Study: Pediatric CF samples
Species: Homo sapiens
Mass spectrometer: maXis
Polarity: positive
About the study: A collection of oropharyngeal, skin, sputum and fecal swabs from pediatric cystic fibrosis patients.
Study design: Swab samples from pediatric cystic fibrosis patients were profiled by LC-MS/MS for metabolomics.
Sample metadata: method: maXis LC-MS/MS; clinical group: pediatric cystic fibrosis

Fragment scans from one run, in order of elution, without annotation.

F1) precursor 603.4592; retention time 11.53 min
603.4586 28, 601.4723 17, 469.3666 4, 327.2531 6, 320.1930 12, 319.2234 11, 319.1852 100, 302.1786 5.

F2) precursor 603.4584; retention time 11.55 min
603.4595 16, 601.5208 7, 601.4789 13, 601.4307 5, 365.1350 5, 320.1903 14, 319.1854 100, 107.0854 6.

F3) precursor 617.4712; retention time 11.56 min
617.4678 10, 615.4680 11, 472.3861 5, 471.3823 6, 319.1853 18, 310.2820 10, 309.2788 27, 307.1837 12, 259.1653 4, 228.2050 5, 227.1991 100, 177.1644 5.

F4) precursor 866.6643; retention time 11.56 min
866.6575 100, 864.6723 10, 863.7258 11, 863.6565 22, 862.8917 8, 862.7128 8, 749.5284 9, 731.6219 8, 679.4680 13, 611.4510 9, 583.4247 10, 581.3947 15, 550.4282 13, 527.3918 12, 485.3066 14, 479.4091 8, 423.3612 8, 343.2184 14, 337.1029 9, 315.0578 9, 297.2800 20, 291.1607 8, 286.2544 9, 281.2383 10, 279.1982 10, 249.1159 8, 213.1143 11, 161.1367 11, 147.1178 10, 135.1160 13, 120.0969 10, 119.0861 10, 117.0898 9, 113.1335 10, 113.0574 8, 90.9752 10.

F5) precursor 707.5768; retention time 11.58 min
707.5781 100, 705.5731 3, 643.4601 4, 395.2537 2, 366.1411 11, 365.1350 51, 311.2848 5, 310.2800 8, 309.2773 4, 228.1996 4, 227.1997 20.

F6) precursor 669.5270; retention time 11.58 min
669.5264 100, 667.5023 8, 666.5814 2, 653.5953 3, 607.4653 2, 605.4551 4, 599.4689 3, 597.4504 2, 443.3552 2, 438.2913 2, 413.3043 2, 389.2312 5, 387.2519 5, 386.2517 4, 385.2387 7, 383.2302 2, 365.1341 3, 337.1049 2, 324.2669 3, 323.2531 7, 301.1856 2, 255.2026 2, 229.2032 2, 228.2045 2, 227.2003 3, 218.9188 2, 217.1189 2, 209.1531 2, 195.1241 3, 195.0992 2, 183.1013 2, 151.1126 4, 138.1347 2, 121.0671 2, 111.1178 2, 97.0633 2.

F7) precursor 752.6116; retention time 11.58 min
752.6059 100, 750.5992 6, 749.5724 15, 748.8574 5, 725.8504 6, 619.4656 4, 559.5293 5, 541.4124 5, 527.3242 4, 506.3541 4, 494.2778 4, 471.2872 4, 469.2704 4, 467.2775 4, 461.3172 5, 438.2921 4, 375.2514 4, 369.2740 5, 359.3066 4, 343.1883 4, 330.2878 4, 311.2909 5, 310.2789 5, 307.1875 5, 289.1428 6, 262.2502 5, 251.1643 5, 228.2092 6, 227.2001 43, 226.9547 6, 219.1713 8, 209.0828 4, 177.1086 4, 177.0015 7, 121.1004 4, 117.0899 8.

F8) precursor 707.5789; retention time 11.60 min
707.5778 100, 705.5529 2, 705.4844 3, 704.5353 2, 704.4963 3, 366.1351 11, 365.1357 55, 311.2852 6, 310.2784 8, 309.2755 4, 227.1963 17, 226.9494 3, 183.1050 3.

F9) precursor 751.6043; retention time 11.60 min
751.6058 100, 749.6107 4, 749.5598 8, 748.5945 4, 693.5518 2, 678.4534 2, 497.3562 2, 469.2840 3, 441.5183 2, 421.2380 2, 415.2422 2, 411.3652 4, 371.2420 2, 345.2332 3, 316.2896 3, 311.2810 5, 310.2909 11, 309.2746 9, 305.2446 5, 301.1715 3, 284.2628 2, 267.2100 2, 262.2571 2, 255.2171 2, 228.2036 5, 227.1992 15, 199.1480 2, 179.1461 2, 177.1063 2, 165.1117 2, 151.1506 3, 133.0842 4, 132.9841 4, 120.0940 3, 109.0980 2, 100.0426 3.

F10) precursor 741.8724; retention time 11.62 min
739.5919 38, 738.6118 14, 738.5004 21, 737.5026 31, 679.4554 35, 621.4237 50, 605.4732 23, 563.3857 12, 541.4014 14, 505.3320 27, 467.3183 13, 447.2990 41, 439.2862 22, 438.7796 17, 438.2908 16, 429.2846 15, 427.2971 13, 409.2671 35, 407.2980 18, 389.2418 23, 380.7383 15, 380.2524 14, 351.2324 13, 309.2795 32, 302.2051 14, 291.2127 22, 255.1549 25, 244.1647 20, 233.1729 69, 215.1420 23, 186.1213 18, 175.1322 100, 157.1235 35, 117.0899 61, 99.0813 17, 87.0438 14.

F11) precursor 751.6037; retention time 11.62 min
751.6044 100, 749.5673 11, 748.8798 3, 747.5927 4, 693.5378 3, 623.4487 3, 532.8331 3, 500.4122 3, 475.0332 3, 469.2826 9, 468.3024 3, 467.2811 3, 453.2982 3, 341.2058 3, 331.2096 3, 321.1996 3, 310.2833 13, 309.2781 14, 305.2569 5, 301.2097 3, 269.2499 6, 229.2005 3, 228.2024 3, 227.1998 14, 226.9565 3, 216.9229 3, 213.1674 4, 211.1465 3, 195.2210 3, 184.0704 4, 177.1618 3, 176.1371 3, 167.0406 3, 163.1132 3, 135.1157 6, 97.0722 4.

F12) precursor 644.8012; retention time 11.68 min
642.5352 19, 642.4817 26, 641.4745 18, 621.4281 37, 620.4152 13, 578.5044 11, 563.3753 45, 561.3568 31, 505.3349 33, 495.3275 14, 468.3356 12, 447.2907 21, 445.2755 17, 437.2793 13, 409.2509 12, 390.2584 15, 389.2480 28, 387.2490 29, 379.7378 11, 359.2187 18, 349.2449 12, 337.1125 17, 331.2073 33, 310.2825 14, 291.2212 15, 289.1967 15, 273.1835 16, 234.1717 17, 233.1752 30, 197.1154 20, 186.1237 26, 175.1331 45, 159.1410 12, 157.1238 19, 117.1411 12, 117.0901 100.

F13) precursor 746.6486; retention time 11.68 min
744.8412 46, 744.5976 5, 744.5432 4, 743.5606 9, 738.5157 8, 737.5040 9, 679.4559 16, 677.5981 6, 676.5810 11, 621.4231 5, 583.8851 5, 564.3818 4, 525.3440 13, 497.3285 7, 496.8350 5, 468.3081 6, 467.8177 6, 467.3066 10, 466.2933 5, 447.2915 15, 438.7888 11, 438.2872 14, 409.2655 13, 389.2506 14, 371.2382 8, 353.3380 5, 313.1918 6, 310.2820 27, 309.2777 100, 233.1761 8, 215.1373 5, 186.1209 7, 159.1111 5, 117.0915 8.

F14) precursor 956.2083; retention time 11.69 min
956.2077 100, 954.6834 47, 952.7421 25, 950.1709 20, 912.6353 20, 853.5942 21, 846.6113 18, 796.5643 18, 738.5046 29, 735.4872 18, 714.5192 22, 621.4113 20, 558.4332 21, 523.3714 23, 476.8312 22, 465.3426 27, 407.3004 27, 389.2623 29, 386.7881 17, 367.2655 30, 351.7394 19, 349.2516 19, 302.2083 18, 291.2144 29, 273.1866 18, 270.7073 25, 251.1791 21, 244.1642 42, 234.1765 21, 233.1734 51, 215.1606 18, 175.1323 86, 159.1349 21, 157.1205 44, 117.0891 49, 115.0741 25.

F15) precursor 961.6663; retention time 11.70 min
961.6710 99, 959.7778 16, 959.6539 42, 959.1765 85, 958.6831 100, 958.1795 73, 957.6705 14, 824.6288 13, 796.5360 13, 795.5409 14, 737.5148 38, 735.4913 17, 680.4747 14, 679.4615 22, 621.4084 12, 619.4003 12, 563.3748 14, 504.3289 18, 447.3000 22, 389.2765 16, 360.2487 20, 331.2373 13, 291.2144 35, 255.2306 18, 244.1640 35, 235.1558 17, 233.1749 17, 215.1602 33, 186.1232 17, 185.1158 20, 176.1387 12, 175.1301 38, 157.1216 18, 133.0852 16, 117.0897 32, 99.0791 20.

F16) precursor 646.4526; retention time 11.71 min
646.4616 18, 644.4956 39, 643.4803 57, 622.4224 54, 621.4202 59, 619.3988 47, 564.3741 34, 563.3733 63, 561.3592 35, 525.3471 36, 505.3292 76, 467.8070 25, 448.2861 23, 447.2934 77, 438.8034 22, 438.2900 60, 390.2592 30, 389.2542 89, 387.2280 26, 380.2412 22, 371.2405 22, 337.1060 61, 331.2093 36, 313.2040 23, 291.2113 33, 273.1860 35, 255.1577 22, 244.1642 23, 233.1721 30, 186.1213 56, 175.1319 100, 166.1220 21, 157.1245 30, 117.0893 66, 115.0754 54.

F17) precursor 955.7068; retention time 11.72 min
955.7053 82, 953.7554 20, 953.6996 19, 951.7449 20, 911.6299 20, 796.5435 17, 795.5446 26, 793.5189 17, 737.5104 26, 680.4532 17, 679.4633 18, 677.4492 16, 621.4156 22, 545.3704 16, 505.8524 20, 505.3357 19, 447.3069 31, 425.3036 18, 418.2948 16, 407.3231 16, 367.2651 19, 360.2303 18, 348.7616 20, 302.2118 26, 291.2154 36, 273.1836 42, 244.1637 53, 242.1913 19, 233.1795 85, 215.1642 26, 186.1237 31, 175.1332 100, 159.1396 39, 157.1167 46, 117.0897 45, 101.0956 21.

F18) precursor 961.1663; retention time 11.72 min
961.1624 100, 959.6523 26, 959.1844 53, 958.7658 11, 958.6868 57, 958.1814 86, 911.6278 10, 854.5836 10, 796.5507 9, 795.5488 18, 737.4989 15, 680.4497 10, 679.4607 17, 621.4115 15, 563.3956 12, 505.3334 12, 476.8377 10, 447.3015 17, 389.7637 10, 389.2676 21, 331.2316 15, 302.1985 10, 273.1841 10, 244.1625 16, 235.1579 10, 233.1689 24, 215.1658 17, 206.1427 10, 186.1245 18, 175.1329 27, 159.1364 15, 157.1210 18, 157.1014 14, 117.0903 26, 115.0770 12, 99.0789 10.

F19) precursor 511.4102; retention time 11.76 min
511.4137 40, 422.4673 18, 240.2693 9, 228.1403 26, 227.1390 100, 135.1124 4, 90.9793 5.

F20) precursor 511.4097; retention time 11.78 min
511.4084 33, 423.4736 5, 422.4720 12, 411.3656 4, 240.2689 7, 228.1423 22, 227.1388 100.

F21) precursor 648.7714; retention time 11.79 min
648.7777 27, 622.4278 8, 621.4134 13, 563.3749 12, 525.3459 9, 507.3358 5, 506.3403 5, 505.3313 15, 503.3127 7, 496.3241 5, 487.3174 5, 467.8062 9, 467.3032 12, 466.2924 5, 448.2961 8, 447.2906 35, 438.2834 14, 409.2681 10, 389.2492 17, 380.7457 8, 380.2451 12, 351.2176 6, 338.1063 23, 337.1013 100, 331.2040 8, 313.1948 6, 302.2072 6, 291.2154 6, 273.1822 5, 233.1729 9, 215.1472 8, 186.1219 11, 175.1328 19, 118.0935 6, 117.0901 11, 115.0725 6.

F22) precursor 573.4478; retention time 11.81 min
573.4462 27, 571.4352 10, 365.1375 6, 337.1031 7, 311.2914 5, 291.1933 22, 263.1599 7, 261.1398 12, 233.1118 28, 228.2067 6, 227.2003 100, 165.1254 4.

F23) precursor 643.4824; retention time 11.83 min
643.4819 23, 641.5465 51, 641.5077 33, 640.5428 17, 622.4192 30, 621.4177 53, 619.3969 23, 563.3735 51, 561.3559 23, 554.3751 14, 525.3557 20, 506.3353 15, 505.3318 66, 467.8108 21, 467.3016 15, 448.2996 21, 447.2890 62, 445.2702 13, 425.3036 20, 390.2506 28, 389.2474 59, 380.2418 24, 371.2378 22, 331.2061 33, 329.2449 16, 313.1984 34, 302.2043 18, 291.2129 28, 273.1760 18, 235.1779 15, 233.1719 100, 215.1452 23, 186.1258 35, 175.1318 95, 157.1234 35, 117.0912 79.

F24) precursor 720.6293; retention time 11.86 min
717.5363 11, 628.4506 4, 563.3657 5, 437.2949 6, 411.3656 5, 401.3806 5, 326.2691 6, 325.2740 8, 311.2018 5, 309.2766 9, 307.2599 14, 284.2661 15, 284.2053 4, 283.2619 100, 255.2275 7, 247.1311 8, 227.1944 10, 215.1347 5, 167.1032 5, 161.1324 4, 135.1060 4.

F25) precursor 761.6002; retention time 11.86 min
761.5996 100, 759.5766 37, 744.8395 10, 693.5992 9, 693.5286 8, 692.5711 24, 627.4075 9, 575.4957 9, 509.4112 10, 481.3574 23, 479.3437 17, 445.2439 11, 398.3944 9, 397.3823 12, 353.2295 9, 351.2078 14, 335.1834 9, 327.2277 9, 322.2050 8, 310.2761 10, 309.2764 11, 295.2636 8, 287.2080 7, 283.2677 11, 269.2277 7, 267.1516 11, 248.9585 8, 245.1392 7, 238.1405 9, 237.1569 7, 184.0754 17, 179.1022 8, 157.0995 8, 145.1053 7, 141.0904 13, 115.0755 9.

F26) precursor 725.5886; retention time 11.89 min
725.5901 100, 723.5743 39, 594.4448 6, 573.4064 7, 553.4212 7, 524.3298 8, 469.3506 7, 467.3149 7, 447.2800 11, 441.3052 8, 439.3095 6, 417.2266 9, 415.3216 6, 411.3589 6, 411.2891 7, 385.2388 7, 337.2668 8, 286.2735 8, 284.2622 8, 283.2625 28, 261.1504 9, 259.1979 7, 255.2310 8, 249.1295 7, 236.1694 7, 235.2207 6, 229.2000 12, 228.1871 9, 227.1984 15, 221.1266 6, 199.0903 8, 161.1346 7, 137.1048 11, 118.0827 8, 95.0481 7, 90.0952 7.

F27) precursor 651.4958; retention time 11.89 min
651.4988 8, 649.4445 7, 649.1061 13, 648.7747 30, 648.4390 36, 648.1045 17, 367.2223 16, 339.1041 4, 338.1100 26, 337.1030 100.

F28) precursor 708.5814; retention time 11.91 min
708.5793 100, 706.5548 4, 705.5480 5, 427.1991 5, 397.2309 4, 367.1443 8, 366.1387 11, 365.1355 100, 269.2499 7, 165.1911 4, 151.1093 7.

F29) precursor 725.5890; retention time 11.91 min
725.5871 100, 723.9853 7, 723.5723 32, 723.1956 9, 722.6102 13, 722.5052 10, 721.6030 12, 708.5162 7, 707.4386 7, 669.5472 7, 635.4848 7, 584.0450 7, 525.3483 8, 511.3983 10, 411.2819 8, 397.3819 18, 361.2382 8, 345.2486 6, 333.2070 7, 331.2212 8, 310.2743 7, 288.2034 7, 284.2672 24, 283.2706 8, 271.1294 7, 269.2523 6, 231.2009 9, 227.2426 8, 227.1976 9, 225.1596 7, 221.1186 8, 175.1317 12, 151.1056 7, 147.1152 8, 137.1373 8, 97.0634 7.

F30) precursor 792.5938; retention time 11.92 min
792.5972 100, 790.5963 1, 789.5919 2, 789.5507 2, 737.4951 2, 617.4748 2, 513.3548 2, 500.8923 2, 491.3686 2, 482.3193 3, 479.3412 2, 462.3763 2, 456.2981 2, 446.2393 3, 407.1910 1, 393.3583 1, 362.9620 2, 336.2229 1, 327.1895 3, 319.2576 1, 316.3802 2, 309.2743 4, 245.0770 2, 230.9949 1, 195.1217 2, 190.1243 2, 187.1518 2, 185.1321 2, 184.0712 2, 173.1427 2, 151.1093 1, 147.1201 2, 134.0831 2, 123.1128 2, 117.0499 2, 115.0947 2.

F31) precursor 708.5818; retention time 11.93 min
708.5813 92, 555.4404 7, 399.2114 4, 366.1388 23, 365.1349 100, 309.2766 6, 165.0942 4, 153.0904 7, 135.1179 7, 109.0668 5.

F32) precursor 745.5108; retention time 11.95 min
745.5076 100, 743.5936 35, 743.5476 45, 737.5020 40, 680.4618 36, 679.4576 45, 622.4323 19, 621.4132 16, 612.4176 19, 607.4670 19, 564.3778 19, 563.3811 43, 554.8665 22, 554.3668 19, 525.3517 23, 505.3297 24, 503.3211 17, 496.8320 20, 496.3174 18, 467.3037 22, 447.2882 21, 409.2639 36, 389.2513 38, 380.2412 48, 337.0982 24, 310.2830 20, 309.2733 32, 291.2192 17, 244.1653 43, 233.1728 45, 215.1465 24, 206.1404 18, 186.1235 34, 175.1298 59, 117.0931 18, 99.0774 29.

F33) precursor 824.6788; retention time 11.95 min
824.6720 31, 822.5721 28, 822.2365 19, 821.6580 23, 749.5275 9, 719.5590 8, 609.4795 17, 545.3997 9, 525.3444 11, 487.0352 9, 469.3288 9, 409.2790 9, 317.2098 11, 313.2078 11, 283.2663 12, 283.2377 16, 273.1870 10, 262.1905 10, 256.2289 22, 255.3041 10, 255.2300 100, 229.1575 9, 227.1780 14, 226.9656 9, 215.1352 10, 199.1497 9, 183.2073 14, 177.1076 11, 161.1293 9, 151.1095 17, 149.1346 9, 123.1194 9, 121.1046 9, 117.0989 11, 113.0950 9, 96.0868 9.

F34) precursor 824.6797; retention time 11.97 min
824.6765 22, 822.8866 9, 822.7074 7, 822.5803 13, 821.6813 19, 757.5527 8, 750.0283 6, 726.4902 6, 675.4445 6, 633.9037 6, 555.4249 7, 541.3696 8, 497.3938 9, 496.3265 10, 476.3701 6, 377.3204 7, 369.2199 9, 339.2910 7, 337.1065 15, 319.1845 10, 297.2809 11, 296.2971 7, 283.2654 8, 257.2456 7, 257.1949 8, 257.1516 7, 256.2375 6, 255.2320 100, 245.1889 7, 225.1154 6, 219.1377 6, 209.1401 10, 207.0977 7, 150.1380 10, 137.1322 6, 111.1182 16.

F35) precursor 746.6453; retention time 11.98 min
744.8452 100, 743.5966 14, 743.5570 13, 738.5085 15, 737.5072 16, 621.4193 17, 605.4660 12, 583.9000 15, 563.3615 13, 554.3717 12, 526.3523 16, 525.3500 21, 516.3444 13, 506.3482 11, 505.3311 17, 496.8286 37, 496.3281 40, 467.8081 27, 467.2956 16, 463.3549 16, 447.2981 9, 438.7817 22, 438.2897 11, 429.2821 15, 409.7720 14, 409.2640 39, 389.2448 20, 380.2432 12, 343.2210 10, 337.1100 26, 322.2018 13, 310.2798 25, 309.2786 92, 255.1567 11, 175.1299 16, 117.0871 18.

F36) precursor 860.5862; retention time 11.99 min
858.6518 19, 857.6854 14, 796.5389 9, 794.6083 21, 793.5988 74, 792.6765 13, 792.5959 100, 790.5837 7, 737.4963 9, 723.5927 8, 681.6295 9, 670.9607 7, 663.5984 10, 662.5928 9, 621.4089 9, 574.4265 8, 483.3657 10, 479.3423 8, 456.3185 12, 447.2979 8, 445.3290 8, 425.3684 10, 409.7662 8, 409.2756 8, 408.3800 8, 407.3548 8, 329.2238 9, 313.2020 8, 273.1551 13, 244.1588 8, 239.9821 8, 233.1724 17, 157.1208 7, 141.0580 8, 115.0767 10, 97.1042 7.

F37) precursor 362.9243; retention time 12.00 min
361.2178 10, 320.1619 10, 263.1057 7, 165.0813 8, 164.0817 12, 163.0741 100, 158.9660 39, 121.0931 8, 106.0381 18, 105.0324 92, 90.9758 21.

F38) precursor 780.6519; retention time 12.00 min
780.6549 22, 778.5801 10, 777.5562 22, 713.5206 7, 643.4497 6, 631.3970 6, 583.4296 7, 525.3381 6, 498.3125 7, 497.3199 8, 456.3094 7, 445.2827 10, 443.2786 6, 441.3679 7, 422.3571 7, 363.2134 7, 353.2567 8, 350.2211 7, 301.1806 7, 300.9579 7, 297.2919 9, 284.2623 7, 283.2571 20, 267.1745 9, 256.2283 16, 255.2313 100, 245.1515 9, 207.0959 7, 200.1518 6, 184.0654 6, 183.2132 6, 177.1135 8, 151.0945 10, 124.0825 6, 121.0978 7, 108.0819 7.

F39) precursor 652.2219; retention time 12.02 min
649.1162 6, 648.7715 12, 338.1058 28, 337.1039 100.

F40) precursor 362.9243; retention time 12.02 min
361.3370 8, 361.1919 7, 361.1561 7, 243.1011 21, 186.1222 7, 184.1049 8, 164.0789 27, 163.0748 85, 158.9603 15, 147.0112 10, 106.0396 14, 105.1104 10, 105.0332 100, 100.1134 7, 90.9773 25, 90.0900 11.
